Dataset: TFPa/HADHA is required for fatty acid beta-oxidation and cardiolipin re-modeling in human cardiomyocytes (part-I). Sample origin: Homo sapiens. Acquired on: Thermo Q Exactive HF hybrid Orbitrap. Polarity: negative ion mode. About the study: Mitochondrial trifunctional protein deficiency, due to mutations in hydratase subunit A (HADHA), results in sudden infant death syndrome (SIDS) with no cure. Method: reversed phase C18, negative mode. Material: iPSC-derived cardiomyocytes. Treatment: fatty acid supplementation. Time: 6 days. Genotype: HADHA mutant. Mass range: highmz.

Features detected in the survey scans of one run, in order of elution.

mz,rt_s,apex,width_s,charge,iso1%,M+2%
1223.9171,555,2.3e4,6,1,68,41
1691.4250,556,1.9e4,4,-,-,-
1709.4166,556,4.4e4,4,1,115,-
1695.4252,556,3.3e4,4,1,52,39
1694.4260,556,3.8e4,4,-,-,-
1692.4267,556,3.1e4,3,-,-,-
1462.0211,557,5.7e4,11,-,-,-
1711.4157,557,4.6e4,4,1,73,48
1693.4259,557,3.9e4,4,-,-,-
1684.3961,557,3.4e4,4,-,-,-
1708.4158,557,2.4e4,4,-,-,-
1412.0053,558,1.6e4,6,1,96,-
1468.0319,558,2.0e4,6,1,95,45
1379.9910,561,7.4e4,6,1,36,-
1532.0634,561,2.7e4,7,-,-,-
1399.9657,563,6.6e4,5,1,80,42
1483.9377,563,3.8e4,6,1,101,75
1533.0670,563,2.8e4,7,-,-,-
1439.0246,563,2.5e4,7,-,-,-
1300.9166,563,2.1e4,5,1,78,36
1488.9662,563,1.5e4,6,-,-,-
1486.9343,564,1.5e4,5,-,-,-
1512.9597,564,1.8e4,5,1,47,-
1507.9725,564,4.0e4,5,1,90,75
1440.0315,564,1.5e4,9,-,-,-
1511.9584,565,3.5e4,6,-,-,-
1537.9746,565,3.0e4,6,1,54,-
1533.9954,565,2.5e4,5,1,78,-
1536.9748,566,3.8e4,6,-,-,-
1559.4040,566,1.6e4,3,-,-,-
1561.0222,567,2.9e4,6,-,-,-
1499.9938,567,1.7e4,6,1,76,-
1535.9735,567,3.0e4,6,-,-,-
1562.0067,567,1.7e4,6,1,142,-
1504.0284,567,5.9e4,7,1,81,-
1560.0192,567,2.9e4,6,-,-,-
1484.0525,570,6.0e4,7,1,37,-
1510.0692,572,1.5e4,8,-,-,-
1508.0632,572,3.1e4,8,-,-,-
1756.4171,572,1.8e4,4,-,-,-
1786.4337,573,3.7e4,4,-,-,-
1757.4156,573,2.8e4,4,1,95,94
1787.4329,573,2.2e4,4,1,69,-
1509.0671,573,3.1e4,8,-,-,-
1782.4349,573,2.3e4,4,1,152,-
1300.9189,574,4.2e4,4,1,86,-
1407.0188,582,2.2e4,5,-,-,-
1454.0126,584,3.9e4,6,-,-,-
1406.0145,584,2.6e4,6,-,-,-
1432.0309,584,8.6e4,6,-,-,-
1434.0377,584,3.6e4,5,-,-,-
1455.0167,585,3.2e4,6,-,-,-
1433.0345,585,7.1e4,6,-,-,-
1481.0341,586,2.1e4,7,-,-,-
1458.0459,586,5.8e4,7,-,-,-
1459.0498,587,5.1e4,6,1,53,18
1484.0608,587,2.1e4,7,1,81,-
1842.4621,588,1.8e4,3,-,-,-
1408.0288,604,1.9e4,5,-,-,-
1675.2213,640,2.8e4,8,1,113,66
1216.0519,644,5.8e4,4,1,100,47
1554.2261,655,1.7e4,5,1,128,-
1218.0677,666,4.1e4,4,1,88,47
1248.9364,686,4.1e4,11,-,-,-
1205.8902,686,2.5e4,14,-,-,-
1373.1418,687,2.5e4,13,-,-,-
1225.9174,687,2.4e4,13,-,-,-
1249.9372,688,2.8e4,13,-,-,-
1336.9999,688,1.8e4,48,-,-,-
1294.9526,688,2.2e4,47,1,101,72
1250.9391,688,1.8e4,13,-,-,-
1337.9996,689,2.0e4,39,-,-,-
1344.1943,696,1.5e4,4,1,91,-
1412.2605,714,2.5e4,2,1,81,37
1410.2450,714,1.5e4,2,1,108,-
1264.0296,715,1.2e5,3,1,93,46
1300.0044,715,1.6e4,3,-,-,-
1470.1813,718,6.1e4,2,-,-,-
1472.1889,718,3.7e4,2,1,38,20
1456.2871,718,2.6e4,4,-,-,-
1442.2756,718,1.7e4,4,1,105,79
1496.2036,718,3.4e4,2,1,115,64
1284.8877,718,2.1e4,7,-,-,-
1471.1848,718,6.4e4,2,-,-,-
1457.2908,718,3.0e4,4,-,-,-
1221.9828,718,1.8e4,2,1,82,-
1261.8929,719,2.3e4,8,-,-,-
1372.9462,719,2.1e4,12,-,-,-
1216.8553,719,1.6e4,16,-,-,-
1297.9510,721,3.0e4,7,-,-,-
1458.2931,721,2.2e4,6,1,64,-
1371.9477,721,1.8e4,17,-,-,-
1297.9752,723,4.1e4,2,1,96,-
1373.9555,723,1.8e4,14,-,-,-
1262.8921,723,1.6e4,7,-,-,-
1236.1055,723,6.3e4,2,1,107,46
1258.8922,723,3.6e4,8,1,109,96
1252.9048,723,3.1e4,11,1,111,78
1222.0897,723,2.5e4,2,1,90,40
1516.6431,723,2.4e4,10,1,103,-
1503.6305,723,2.0e4,11,1,58,-
1212.0635,723,2.6e4,2,1,99,75
1498.2212,723,2.2e4,2,1,104,48
1472.2028,723,1.6e4,2,1,90,57
1547.2107,724,1.8e4,6,-,-,-
1282.8779,724,4.2e4,14,-,-,-
1502.6273,725,1.7e4,11,-,-,-
1258.1289,726,4.1e4,2,1,113,58
1284.0802,727,2.4e4,9,-,-,-
1545.1972,727,2.1e4,2,-,-,-
1302.1542,727,2.1e4,1,1,74,-
1296.9558,727,9.0e4,16,-,-,-
1265.8513,727,1.8e4,3,-,-,-
1354.9931,727,1.8e4,9,-,-,-
1308.1560,729,5.0e4,2,1,49,-
1545.6778,729,4.6e4,11,-,-,-
1210.2449,729,2.1e4,5,-,-,-
1308.9012,729,3.0e4,19,-,-,-
1265.9199,729,2.6e4,6,-,-,-
1309.1436,729,2.5e4,2,-,-,-
1288.9098,729,1.9e4,13,-,-,-
1295.9550,730,1.2e5,16,-,-,-
1285.9156,730,7.4e4,10,1,75,58
1283.9123,730,7.3e4,10,-,-,-
1379.9988,730,5.0e4,18,-,-,-
1558.6903,730,4.8e4,7,1,121,-
1241.8689,730,4.7e4,7,1,104,-
1544.6740,730,3.9e4,9,-,-,-
1309.9651,730,3.5e4,10,-,-,-
1321.9697,730,3.4e4,8,1,76,-
1537.1818,730,2.8e4,12,-,-,-
1266.9247,730,2.8e4,9,1,78,-
1268.8904,730,2.7e4,5,1,83,80
1467.0676,730,2.6e4,13,-,-,-
1505.1615,730,2.5e4,4,-,-,-
1572.7037,730,2.4e4,9,-,-,-
1546.1950,730,2.1e4,3,2,131,-
1399.0336,730,2.0e4,2,-,-,-
1489.2029,730,1.9e4,8,-,-,-
1598.1576,730,1.8e4,4,-,-,-
1397.0316,730,1.7e4,5,-,-,-
1254.2795,730,1.7e4,8,-,-,-
1331.9401,730,1.7e4,11,1,99,-
1374.9730,730,1.7e4,9,-,-,-
1242.2331,730,1.6e4,5,-,-,-
1212.2358,730,1.6e4,4,-,-,-
1312.1055,730,1.6e4,7,1,90,-
1461.1631,730,2.5e4,20,-,-,-
1496.1434,730,1.7e4,14,-,-,-
1355.9879,730,1.6e4,8,-,-,-
1307.9684,730,3.7e4,9,-,-,-
1703.3359,730,2.6e4,24,-,-,-
1465.0473,730,2.3e4,8,-,-,-
1530.6581,730,1.9e4,10,1,112,-
1383.9969,730,1.7e4,4,-,-,-
1352.1249,730,1.7e4,2,1,112,74
1450.1235,730,1.6e4,12,-,-,-
1325.0417,730,1.5e4,8,-,-,-
1363.0221,730,3.9e4,13,-,-,-
1216.9684,730,3.8e4,16,-,-,-
1560.6963,730,3.7e4,8,-,-,-
1547.2106,730,2.1e4,6,-,-,-
1211.2488,730,2.1e4,6,-,-,-
1375.9776,730,2.0e4,9,-,-,-
1266.8538,730,1.9e4,5,1,55,-
1238.2733,730,1.8e4,3,-,-,-
1398.9611,730,1.7e4,8,-,-,-
1375.1478,730,5.2e4,6,-,-,-
1317.0820,730,4.7e4,11,-,-,-
1398.0328,730,2.1e4,8,-,-,-
1599.1616,730,2.0e4,14,-,-,-
1488.0840,730,1.7e4,10,-,-,-
1452.1466,730,3.4e4,16,-,-,-
1276.9656,730,1.5e4,8,-,-,-
1341.0071,731,2.0e4,9,-,-,-
1229.0226,731,2.0e4,6,-,-,-
1347.1759,731,2.3e4,2,-,-,-
1267.3092,731,1.9e4,4,-,-,-
1605.2145,731,1.7e4,1,-,-,-
1394.0924,731,1.7e4,14,-,-,-
1405.0792,732,1.2e5,12,-,-,-
1400.1320,732,1.0e5,14,1,120,84
1388.0481,732,1.0e5,13,1,87,76
1666.3920,732,9.3e4,24,1,129,105
1555.3086,732,9.2e4,26,-,-,-
1238.0382,732,8.0e4,10,-,-,-
1284.9183,732,7.7e4,9,-,-,-
1224.9536,732,7.4e4,4,-,-,-
1320.0513,732,6.5e4,11,1,68,44
1231.9859,732,6.5e4,15,-,-,-
1626.3471,732,5.9e4,27,-,-,-
1477.1191,732,5.8e4,13,1,128,105
1339.9987,732,5.7e4,12,-,-,-
1411.1118,732,5.5e4,13,1,58,48
1545.2471,732,5.1e4,24,1,71,-
1240.0408,732,5.0e4,10,-,-,-
1308.9709,732,5.0e4,9,-,-,-
1613.2740,732,4.6e4,24,-,-,-
1297.9475,732,4.3e4,9,-,-,-
1343.1091,732,4.1e4,12,1,72,40
1573.7079,732,4.0e4,8,1,63,-
1215.9663,732,4.0e4,22,-,-,-
1686.4118,732,3.9e4,24,1,59,-
1503.2097,732,3.7e4,11,1,102,60
1233.9854,732,3.7e4,12,1,82,34
1466.0583,732,3.6e4,12,-,-,-
1318.0829,732,3.6e4,9,-,-,-
1571.3181,732,3.5e4,22,1,70,-
1302.0589,732,3.4e4,13,1,99,66
1252.2904,732,3.1e4,4,1,79,-
1596.4779,732,3.0e4,2,1,67,-
1544.1953,732,2.8e4,1,-,-,-
1468.0740,732,2.8e4,11,1,88,65
1548.2185,732,2.7e4,9,-,-,-
1462.1646,732,2.7e4,12,-,-,-
1356.2008,732,2.7e4,2,1,126,-
1217.9685,732,2.6e4,15,1,62,-
1556.1273,732,2.6e4,8,-,-,-
1644.3590,732,2.6e4,16,1,80,-
1532.2313,732,2.4e4,5,-,-,-
1449.1243,732,2.3e4,13,-,-,-
1277.9933,732,2.3e4,11,1,92,-
1293.9420,732,2.3e4,7,-,-,-
1296.3244,732,2.3e4,8,-,-,-
1309.9002,732,2.3e4,11,-,-,-
1720.3605,732,2.2e4,12,-,-,-
1497.1496,732,2.1e4,8,-,-,-
1310.3396,732,2.1e4,4,-,-,-
1569.4500,732,2.1e4,2,-,-,-
1376.9797,732,2.1e4,10,1,70,-
1424.1175,732,2.0e4,8,1,123,-
1357.9626,732,1.9e4,7,-,-,-
1359.0649,732,1.9e4,7,-,-,-
1579.1325,732,1.9e4,9,1,131,-
1387.0693,732,1.8e4,5,-,-,-
1744.3689,732,1.8e4,2,-,-,-
1595.2667,732,1.7e4,3,-,-,-
1490.0705,732,1.7e4,11,-,-,-
1835.4432,732,1.6e4,12,1,77,-
1289.2829,732,1.6e4,3,-,-,-
1413.1900,732,1.6e4,11,-,-,-
1260.2576,732,1.6e4,5,-,-,-
1280.3183,732,1.6e4,4,-,-,-
1493.0888,732,1.6e4,6,-,-,-
1364.0748,732,1.1e5,13,-,-,-
1519.1677,732,9.2e4,15,1,138,-
1316.0137,732,8.5e4,12,1,109,65
1229.9809,732,8.4e4,17,-,-,-
1586.7208,732,6.4e4,5,1,131,79
1600.7363,732,6.4e4,6,1,128,69
1399.1696,732,5.8e4,17,-,-,-
1226.9489,732,5.0e4,9,1,60,-
1319.9732,732,4.2e4,8,1,129,-
1392.0840,732,4.2e4,12,1,60,-
1368.0683,732,4.1e4,13,-,-,-
1362.0180,732,4.1e4,5,-,-,-
1284.0815,732,3.9e4,10,1,119,60
1453.1472,732,3.9e4,11,1,80,52
1563.2038,732,3.8e4,5,1,70,49
1252.9701,732,3.6e4,7,1,45,-
1307.8989,732,3.6e4,9,-,-,-
1357.1235,732,3.6e4,14,-,-,-
1538.1869,732,3.4e4,14,1,81,63
1311.9379,732,3.3e4,7,1,84,-
1280.0027,732,3.1e4,9,-,-,-
1702.3360,732,3.0e4,21,-,-,-
1416.1489,732,2.9e4,13,1,111,81
1298.0970,732,2.6e4,2,1,123,-
1382.0033,732,2.4e4,13,1,97,-
1439.1242,732,2.3e4,18,-,-,-
1460.1581,732,2.3e4,11,-,-,-
1600.1713,732,2.1e4,9,-,-,-
1422.0480,732,2.0e4,7,-,-,-
1758.4432,732,1.8e4,5,-,-,-
1530.2283,732,1.8e4,13,-,-,-
1228.0217,732,1.8e4,11,-,-,-
1257.2306,732,1.7e4,3,-,-,-
1404.3599,732,1.6e4,2,-,-,-
1286.2698,732,1.6e4,3,-,-,-
1278.9264,733,2.0e4,7,-,-,-
1239.0392,733,7.1e4,14,-,-,-
1342.1070,733,3.2e4,16,-,-,-
1232.9877,733,2.8e4,15,-,-,-
1503.1432,733,2.6e4,14,-,-,-
1642.3580,733,2.2e4,24,-,-,-
1419.1479,733,1.6e4,3,-,-,-
1670.3956,733,3.0e4,10,-,-,-
1547.2386,733,2.9e4,5,-,-,-
1545.1980,733,2.7e4,3,-,-,-
1351.9940,733,2.2e4,10,-,-,-
1495.1272,733,2.1e4,10,-,-,-
1222.2785,734,5.0e4,5,-,-,-
1603.7449,734,2.1e4,9,-,-,-
1746.3696,734,1.9e4,6,1,77,-
1505.1536,734,2.4e4,9,-,-,-
1437.1219,734,2.3e4,11,-,-,-
1211.2849,734,2.2e4,6,-,-,-
1295.3402,734,2.2e4,4,-,-,-
1704.3375,734,2.2e4,8,-,-,-
1502.1393,734,2.0e4,12,-,-,-
1601.1756,734,1.6e4,13,-,-,-
1433.3930,734,1.6e4,3,-,-,-
1938.1136,734,1.5e4,12,-,-,-
1241.0416,734,2.0e4,7,-,-,-
1338.3704,734,2.0e4,7,-,-,-
1443.0610,734,1.7e4,10,-,-,-
1243.2357,734,1.6e4,11,-,-,-
1394.2508,734,1.1e5,2,1,104,65
1448.1201,734,2.2e4,13,-,-,-
1236.2960,734,2.1e4,5,-,-,-
1435.1351,735,5.1e4,12,1,69,-
1294.3354,735,2.4e4,4,-,-,-
1531.2324,735,2.2e4,27,-,-,-
1506.1717,735,2.1e4,11,-,-,-
1557.1303,735,2.1e4,8,-,-,-
1588.2788,735,2.0e4,7,-,-,-
1447.1727,735,1.8e4,19,-,-,-
1230.9842,735,9.0e4,18,-,-,-
1319.0324,735,5.3e4,13,-,-,-
1296.0333,735,4.3e4,10,-,-,-
1403.1365,735,4.2e4,21,-,-,-
1223.2812,735,4.1e4,5,1,95,-
1210.2801,735,2.6e4,8,-,-,-
1562.2025,735,2.5e4,7,-,-,-
1546.1982,735,2.3e4,3,1,110,-
1242.2322,735,2.2e4,5,-,-,-
1228.2198,735,2.1e4,7,-,-,-
1504.1432,735,2.0e4,9,-,-,-
1369.0660,735,2.0e4,4,-,-,-
1489.2051,735,1.9e4,6,-,-,-
1482.1495,735,1.9e4,8,-,-,-
1352.9940,735,1.8e4,4,1,91,-
1728.3560,735,1.8e4,22,-,-,-
1258.2351,735,1.8e4,6,-,-,-
1339.3691,735,1.6e4,8,-,-,-
1799.4918,735,1.6e4,12,1,84,-
1214.2032,735,1.5e4,6,1,88,92
1238.3141,735,3.9e4,6,-,-,-
1438.2764,735,3.8e4,2,1,108,-
1615.2776,735,2.0e4,22,-,-,-
1424.2581,735,1.8e4,2,1,103,-
1301.0653,735,1.6e4,13,-,-,-
1309.3555,735,1.5e4,3,-,-,-
1298.0092,736,2.1e4,7,1,110,-
1664.5505,736,1.6e4,2,1,123,-
1280.3475,736,1.7e4,2,-,-,-
1264.3247,736,4.6e4,4,1,110,-
1239.3184,736,3.7e4,6,-,-,-
1336.3843,736,2.4e4,6,-,-,-
1545.1955,736,2.2e4,1,-,-,-
1380.4214,736,1.9e4,8,-,-,-
1237.2970,736,1.8e4,10,-,-,-
1258.2641,736,1.8e4,1,-,-,-
1701.3341,736,1.8e4,22,-,-,-
1351.4049,736,1.8e4,4,-,-,-
1489.2219,736,1.7e4,1,-,-,-
1229.2196,736,1.6e4,4,-,-,-
1352.1230,737,1.9e4,4,-,-,-
1558.1334,737,1.8e4,12,1,72,-
1270.2679,737,1.6e4,4,1,106,-
1230.2255,737,1.6e4,6,-,-,-
1669.3959,737,6.1e4,26,-,-,-
1624.3439,737,5.1e4,26,1,132,-
1628.7684,737,5.0e4,8,1,130,83
1642.7850,737,4.9e4,9,-,-,-
1280.3605,737,4.2e4,4,1,84,34
1266.3428,737,3.7e4,6,1,67,-
1381.0053,737,3.6e4,14,-,-,-
1627.3483,737,3.6e4,25,-,-,-
1503.2153,737,3.6e4,3,-,-,-
1356.1210,737,3.2e4,17,-,-,-
1614.2735,737,3.1e4,24,-,-,-
1362.0094,737,2.9e4,3,-,-,-
1612.2722,737,2.9e4,25,-,-,-
1252.3252,737,2.7e4,8,1,75,-
1438.1214,737,2.5e4,15,-,-,-
1745.3738,737,2.2e4,8,-,-,-
1337.3880,737,2.0e4,5,-,-,-
1866.5681,737,2.0e4,7,-,-,-
1869.5673,737,1.9e4,3,-,-,-
1462.3151,737,1.9e4,1,1,127,-
1726.3552,737,1.8e4,5,-,-,-
1340.0535,737,1.8e4,3,-,-,-
1733.8213,737,1.6e4,6,-,-,-
1816.4166,737,1.6e4,15,-,-,-
1424.0405,737,1.5e4,12,1,106,-
1365.0745,737,1.2e5,13,1,97,68
1375.1457,737,5.7e4,13,-,-,-
1398.1672,737,5.2e4,17,-,-,-
1316.0786,737,4.9e4,9,-,-,-
1556.3105,737,4.1e4,12,-,-,-
1644.7915,737,4.1e4,9,1,40,-
1643.3593,737,2.9e4,20,-,-,-
1614.7525,737,2.7e4,6,1,114,73
1589.2815,737,2.6e4,3,-,-,-
1278.3416,737,2.6e4,2,1,68,-
1570.3158,737,2.6e4,16,-,-,-
1547.2149,737,2.6e4,3,1,72,62
1404.1391,737,2.0e4,12,-,-,-
1244.2417,737,1.9e4,5,-,-,-
